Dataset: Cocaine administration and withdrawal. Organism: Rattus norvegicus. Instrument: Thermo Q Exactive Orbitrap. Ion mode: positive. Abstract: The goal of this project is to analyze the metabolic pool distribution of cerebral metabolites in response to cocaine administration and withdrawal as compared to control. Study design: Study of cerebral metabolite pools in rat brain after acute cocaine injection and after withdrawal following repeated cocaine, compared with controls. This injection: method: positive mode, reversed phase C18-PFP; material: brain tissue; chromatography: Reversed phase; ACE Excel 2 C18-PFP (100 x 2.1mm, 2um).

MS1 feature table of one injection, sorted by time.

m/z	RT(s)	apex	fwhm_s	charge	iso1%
213.1	38	3.9e5	1	-	-
178.2	38	1.6e5	3	-	-
175.2	39	5.7e6	1	1	8
156.1	39	1.6e6	4	1	8
84.2	39	4.1e5	1	-	-
100.1	39	2.4e5	1	-	-
128.1	39	1.7e5	1	-	-
262.1	39	1.6e5	2	-	-
104.2	39	2.2e7	1	1	6
170.1	39	3.8e5	2	-	-
266.3	39	3.7e5	2	1	15
224.1	39	5.3e5	2	1	11
151.1	39	4.8e5	2	-	-
90.1	40	2.3e7	2	1	3
216.1	40	5.7e5	2	1	8
179.0	40	4.6e5	2	-	-
184.2	40	3.9e5	2	-	-
215.0	40	2.6e5	2	-	-
277.1	40	8.8e5	2	1	13
276.5	40	5.0e5	2	-	-
208.9	40	2.2e5	2	1	13
258.2	41	5.7e6	2	1	10
162.2	41	3.7e6	2	1	10
120.2	41	2.4e6	2	-	-
270.0	41	5.6e5	2	1	13
306.8	41	3.5e5	2	1	13
132.2	41	2.5e5	2	-	-
148.1	41	9.3e6	2	1	6
327.7	41	2.9e5	2	1	14
299.9	41	1.9e5	2	-	-
291.2	41	1.8e5	2	-	-
198.1	41	6.3e5	3	-	-
334.8	41	4.3e5	2	1	10
252.1	42	6.6e5	2	1	10
121.2	42	3.2e5	3	-	-
248.1	42	1.9e5	2	-	-
349.9	42	1.7e5	3	1	21
166.1	42	1.5e6	2	1	7
169.2	42	4.0e5	2	-	-
286.0	42	1.1e6	2	1	9
278.9	42	9.2e5	2	1	11
118.2	42	8.4e5	2	1	11
170.1	42	4.4e5	3	1	11
205.2	42	3.9e5	3	1	13
285.2	43	1.8e5	3	-	-
146.2	43	8.3e5	2	1	12
191.0	43	5.5e5	2	1	6
222.1	43	4.1e5	5	1	14
282.1	43	3.8e5	2	1	22
99.1	43	2.4e5	2	-	-
173.1	43	2.4e5	3	-	-
440.9	44	4.5e5	2	1	22
153.0	44	3.6e5	3	-	-
127.2	44	3.4e5	1	1	10
310.1	44	3.2e5	2	1	19
782.7	44	2.6e5	2	1	26
514.8	44	2.2e5	2	1	20
93.1	44	1.6e7	6	1	3
185.0	44	2.4e6	3	1	9
110.2	44	1.8e6	6	-	-
104.2	44	1.6e6	2	1	7
111.0	44	1.3e6	6	1	6
360.0	44	5.8e5	4	1	19
684.8	44	3.6e5	2	1	31
701.7	44	2.2e5	2	1	23
175.2	44	1.8e5	3	-	-
157.1	44	1.6e6	1	1	8
203.2	44	1.2e6	2	1	16
124.9	44	1.1e6	5	-	-
162.1	45	4.3e5	2	-	-
116.1	45	3.8e7	2	1	5
230.9	45	3.0e6	2	1	13
207.8	45	7.4e5	2	1	10
457.9	45	4.2e5	2	1	21
230.3	46	3.6e5	2	-	-
337.0	46	2.4e5	2	1	24
175.9	46	1.9e5	3	-	-
124.3	47	1.8e5	4	-	-
272.0	48	1.5e6	2	1	12
508.8	48	4.9e5	2	1	21
525.7	48	3.3e5	2	1	18
758.7	49	1.6e5	2	1	40
175.1	50	2.1e6	2	-	-
198.1	50	4.0e5	4	1	13
522.0	50	8.8e5	2	1	20
486.8	50	2.1e5	2	1	17
504.7	50	2.0e5	2	1	21
168.1	50	2.7e5	2	-	-
306.1	51	3.8e5	2	1	13
176.2	51	1.3e6	2	1	10
255.1	52	1.7e6	2	1	13
150.1	53	1.3e6	2	1	11
102.2	53	2.4e5	11	-	-
683.9	54	8.4e5	3	1	26
666.8	54	7.7e5	2	1	25
228.1	54	5.2e5	2	1	12
683.3	54	2.1e5	3	-	-
278.1	55	9.9e5	2	1	13
160.2	55	4.2e5	2	1	13
219.2	55	2.2e5	2	1	21
136.1	56	2.7e5	2	1	16
174.1	57	4.6e5	2	1	10
684.0	57	4.2e5	2	1	32
666.8	57	4.0e5	2	1	31
207.1	58	1.7e5	2	1	15
784.0	58	9.6e5	2	1	34
234.8	59	1.8e6	2	1	11
234.2	59	3.5e5	2	-	-
177.9	59	1.9e5	2	-	-
118.1	59	4.8e7	2	1	4
487.0	59	1.6e5	2	1	28
146.2	60	1.0e6	2	1	7
244.0	60	5.1e5	2	1	13
130.1	62	1.2e6	2	1	9
847.0	62	2.2e5	4	-	-
828.2	62	1.6e5	4	-	-
113.1	63	7.3e5	2	-	-
104.2	63	4.8e5	2	-	-
217.2	63	1.9e5	2	1	17
245.1	63	2.7e5	2	1	16
189.1	63	2.7e5	2	1	10
846.0	63	5.7e5	4	-	-
324.0	63	3.2e5	2	1	14
828.9	64	5.6e5	4	1	29
170.1	66	8.9e6	2	1	9
998.0	66	2.8e5	2	1	41
338.8	66	1.7e5	2	1	16
91.1	66	2.8e5	2	-	-
130.1	66	2.6e5	2	-	-
504.5	67	2.7e5	2	1	30
169.1	67	1.4e6	2	-	-
336.9	67	6.5e5	2	1	17
672.6	67	2.6e5	1	1	30
176.1	67	2.5e5	2	1	10
504.1	67	2.4e5	2	-	-
124.1	67	1.8e6	2	1	9
153.1	68	2.1e7	2	1	6
304.7	68	2.1e5	1	1	14
656.3	68	2.0e5	1	-	-
488.6	68	1.7e5	2	1	22
150.1	69	1.1e7	2	1	7
102.2	69	2.6e5	20	-	-
301.7	69	2.1e5	2	1	11
990.9	69	1.9e5	5	1	77
166.0	69	1.7e6	2	1	6
297.7	69	5.2e5	1	1	25
300.8	69	2.1e5	2	-	-
280.1	70	4.8e6	2	1	12
149.0	70	1.9e6	1	-	-
247.2	70	4.6e5	1	1	16
131.2	70	2.7e5	2	-	-
123.1	70	2.6e5	2	-	-
137.1	70	2.8e6	2	1	7
273.0	70	2.0e5	2	1	17
230.2	70	1.8e5	2	1	17
114.2	70	6.7e5	2	1	8
93.1	71	1.1e6	3	1	5
282.2	74	2.2e5	2	1	20
756.9	74	1.6e5	3	-	-
756.4	75	2.5e5	3	-	-
739.0	75	2.1e5	3	1	33
828.4	75	1.7e5	3	-	-
316.2	75	4.6e5	2	-	-
747.5	75	1.8e5	2	-	-
820.2	76	2.4e5	2	1	43
909.7	76	1.9e5	2	1	18
986.0	76	2.2e5	2	1	15
202.2	77	2.9e5	1	1	18
153.1	77	2.5e6	2	1	7
312.1	77	5.7e5	3	1	15
259.0	77	4.4e5	2	1	12
281.9	77	3.0e5	2	1	13
348.1	78	6.2e5	1	1	16
124.1	78	3.6e5	2	-	-
391.0	78	3.4e5	1	1	20
221.1	78	2.5e5	1	1	15
107.2	78	1.8e5	2	-	-
225.1	78	2.9e6	2	1	11
130.1	78	8.6e5	3	-	-
241.2	78	2.8e5	9	1	19
147.1	78	2.5e5	3	-	-
162.0	78	2.3e5	3	-	-
353.7	78	1.8e5	2	1	16
332.1	78	1.8e5	3	1	17
288.8	79	2.0e5	2	1	12
233.2	80	2.5e5	2	1	18
374.1	80	1.9e5	2	-	-
488.7	80	7.7e5	2	1	20
673.4	80	2.5e5	2	-	-
429.2	80	1.7e5	2	-	-
375.0	80	1.6e5	2	-	-
186.1	81	7.2e6	2	1	10
429.8	81	1.3e6	2	1	17
428.9	81	2.6e5	3	-	-
533.8	81	1.7e5	2	1	30
371.0	81	1.6e5	2	1	29
245.1	81	1.1e6	3	1	14
182.2	81	3.4e5	2	1	13
118.1	82	7.4e5	18	-	-
196.1	83	5.8e5	2	1	13
119.1	83	3.4e5	2	1	8
238.1	84	7.8e5	2	1	14
181.2	84	1.9e5	4	-	-
145.2	85	7.4e5	12	-	-
386.0	85	1.9e5	2	1	28
164.2	85	1.9e5	2	1	16
346.0	85	5.7e5	2	1	16
260.2	85	2.1e5	2	-	-
152.1	86	1.8e5	2	-	-
135.1	86	1.7e5	2	-	-
468.4	87	1.6e5	2	1	8
268.1	87	2.0e5	2	1	20
538.0	88	3.7e5	2	1	28
132.1	88	4.8e7	2	1	6
262.8	88	2.6e6	2	1	16
262.1	88	8.2e5	2	-	-
252.1	88	7.2e5	2	1	11
86.2	88	4.7e5	2	1	6
275.9	88	2.9e5	3	1	17
269.0	90	2.0e6	2	1	14
284.0	90	1.1e6	1	1	16
551.8	90	7.0e5	1	1	23
536.8	90	1.9e6	1	1	23
135.1	91	2.1e7	2	1	7
399.7	91	1.3e6	2	1	20
402.7	91	1.1e6	2	1	14
399.0	91	1.9e5	1	-	-
89.2	91	1.6e5	2	-	-
265.8	91	1.6e6	2	1	12
265.2	91	3.1e5	2	-	-
132.2	92	4.1e7	3	1	6
262.9	92	1.7e6	2	1	16
262.2	92	5.0e5	2	-	-
86.2	92	3.5e5	3	-	-
159.1	94	3.6e5	2	1	11
126.2	96	2.4e5	2	-	-
194.1	96	2.5e5	2	-	-
212.0	96	2.1e5	2	1	18
294.1	96	5.0e6	2	1	13
180.1	97	6.6e5	2	1	17
371.1	98	7.6e5	1	1	18
288.1	98	2.4e5	2	1	22
285.0	99	2.4e5	2	1	15
162.1	99	2.3e5	2	-	-
183.1	100	2.0e5	2	-	-
145.2	101	4.0e5	19	-	-
198.1	101	2.6e5	2	1	20
285.1	101	1.9e5	2	-	-
209.1	105	8.3e6	2	1	11
416.8	105	3.7e5	2	1	17
298.0	105	2.1e5	2	1	15
250.1	108	1.8e5	2	-	-
413.9	111	2.0e5	2	1	18
360.1	112	1.9e5	2	1	21
174.2	112	2.1e7	2	1	9
347.0	112	5.7e5	2	1	20
346.2	112	2.2e5	1	-	-
247.2	112	2.8e5	2	1	13
338.9	113	5.0e5	2	1	24
151.2	113	1.6e5	2	-	-
166.1	113	4.6e7	2	1	9
330.9	113	2.2e6	2	1	24
120.2	113	4.0e5	2	1	10
330.2	113	3.0e5	2	-	-
415.8	113	2.5e5	2	1	27
362.7	114	2.2e5	2	1	18
198.1	114	2.8e6	2	1	11
328.1	116	2.8e6	2	1	17
360.2	116	2.2e5	2	1	25
520.0	118	3.7e5	2	1	32
196.1	119	3.7e5	2	-	-
249.2	121	6.6e5	9	1	17
220.1	122	4.4e6	2	1	10
438.7	122	2.4e5	2	1	19
460.9	122	1.8e5	2	1	25
384.1	122	1.4e6	2	1	18
714.9	123	2.6e5	2	1	29
374.3	123	2.4e5	2	-	-
358.0	124	1.1e6	2	1	20
374.9	124	7.2e5	2	1	21
316.3	124	1.8e5	2	1	25
418.1	126	2.5e5	3	-	-
189.1	126	1.8e5	2	1	19
438.9	127	2.9e5	2	-	-
469.4	128	3.8e5	2	-	-
625.4	129	2.7e5	2	1	18
162.1	129	2.5e5	2	-	-
316.1	130	4.8e5	2	1	20
367.1	132	1.0e6	2	1	22
253.2	132	1.6e5	2	1	14
210.2	133	1.3e7	2	1	14
209.3	133	1.6e6	3	-	-
419.0	133	8.4e5	2	1	22
196.1	133	5.0e5	2	1	13
405.0	133	2.3e5	2	1	32
418.2	133	2.1e5	2	-	-
413.9	134	7.0e5	2	1	26
301.3	134	3.5e5	2	1	28
205.1	134	2.9e7	2	1	11
408.8	134	2.6e6	2	1	20
188.2	134	3.4e5	2	1	19
223.2	135	1.6e5	8	-	-
464.9	138	3.8e5	2	-	-
696.6	138	1.9e5	2	-	-
316.2	139	1.7e5	2	1	21
459.6	139	3.0e5	3	-	-
612.1	139	2.5e5	1	1	8
367.9	139	1.9e5	2	-	-
301.3	139	1.0e6	2	1	21
253.3	141	1.6e5	5	-	-
130.2	143	3.3e6	2	1	12
146.1	145	3.3e5	2	1	16
114.2	148	3.8e5	3	1	11
300.1	148	3.2e5	2	-	-
206.1	148	1.7e5	2	-	-
261.2	149	1.6e5	2	-	-
359.4	150	1.9e5	2	1	28
571.4	150	1.9e5	2	1	10
440.2	151	1.7e5	2	-	-
469.6	152	4.4e5	2	1	7
703.7	152	3.2e5	2	1	23
227.2	152	2.6e5	18	-	-
197.1	153	6.2e5	2	-	-
198.1	153	2.1e5	2	-	-
598.1	153	2.3e5	3	-	-
416.1	154	1.1e6	2	1	27
336.1	154	1.7e5	3	-	-
169.2	154	7.8e6	2	-	-
170.2	154	2.1e6	2	1	13
187.0	154	6.6e5	2	1	18
336.8	154	5.0e5	2	1	33
359.1	154	3.4e5	2	-	-
360.0	154	1.6e5	2	-	-
186.1	155	2.0e6	2	-	-
168.2	155	1.5e6	2	-	-
352.8	155	6.7e5	2	1	33
351.9	155	2.8e5	3	-	-
573.9	155	2.0e5	1	-	-
151.2	155	1.7e5	7	-	-
391.0	155	2.4e5	2	1	20
596.6	155	2.0e5	2	-	-
385.6	155	1.6e5	2	-	-
185.1	156	7.3e6	2	-	-
368.8	156	2.5e6	2	1	17
190.1	156	1.9e6	2	1	12
201.9	156	1.1e6	3	1	11
367.9	156	5.2e5	2	-	-
261.2	156	3.4e5	2	1	16
201.2	156	2.4e5	3	-	-
274.0	156	1.8e5	3	1	22
207.2	156	1.6e5	2	-	-
373.8	156	1.6e5	3	1	14
150.2	157	2.2e5	10	-	-
711.0	157	2.1e5	2	1	45
194.1	158	2.2e5	4	-	-
755.4	158	2.4e5	3	-	-
567.0	159	5.1e5	3	-	-
357.0	159	3.5e5	2	1	23
415.8	159	2.8e5	2	1	32
453.9	159	2.3e5	2	-	-
401.2	159	1.9e5	3	-	-
401.8	159	1.0e6	3	1	15
344.2	160	5.1e5	2	1	14
569.2	160	2.6e5	4	1	23
235.2	161	9.9e5	2	1	17
627.8	161	1.8e5	3	-	-
488.7	162	1.8e5	2	-	-
267.9	162	2.7e5	2	1	13
251.0	162	2.3e5	2	1	17
564.0	162	1.7e5	2	-	-
96.0	164	1.9e5	8	-	-
362.0	164	4.1e6	2	1	17
364.1	164	1.3e6	2	1	16
200.1	165	4.2e7	2	1	12
398.7	165	1.5e6	2	1	27
400.7	165	6.9e5	2	1	23
154.2	165	1.8e5	2	-	-
875.0	166	1.4e6	2	-	-
525.5	166	1.4e6	2	-	-
670.5	166	3.9e5	3	-	-
656.6	166	3.1e6	2	-	-
670.2	166	8.0e5	3	-	-
503.0	167	1.1e6	2	1	5
676.9	167	1.6e5	2	1	28
245.1	168	3.0e5	2	1	14
539.1	168	2.5e5	2	1	38
166.1	168	2.2e5	11	-	-
739.7	169	4.6e5	3	1	22
592.2	169	3.9e5	3	1	16
816.9	169	1.6e5	2	1	11
986.0	169	1.6e5	3	1	37
970.2	169	1.1e6	4	-	-
740.1	169	5.3e5	4	-	-
388.2	169	4.7e5	2	1	18
563.7	169	1.7e5	3	-	-
808.7	170	6.7e5	3	-	-
970.9	170	4.4e5	3	-	-
652.3	170	1.9e5	3	-	-
673.1	171	2.8e5	2	-	-
550.4	171	1.6e5	3	1	38
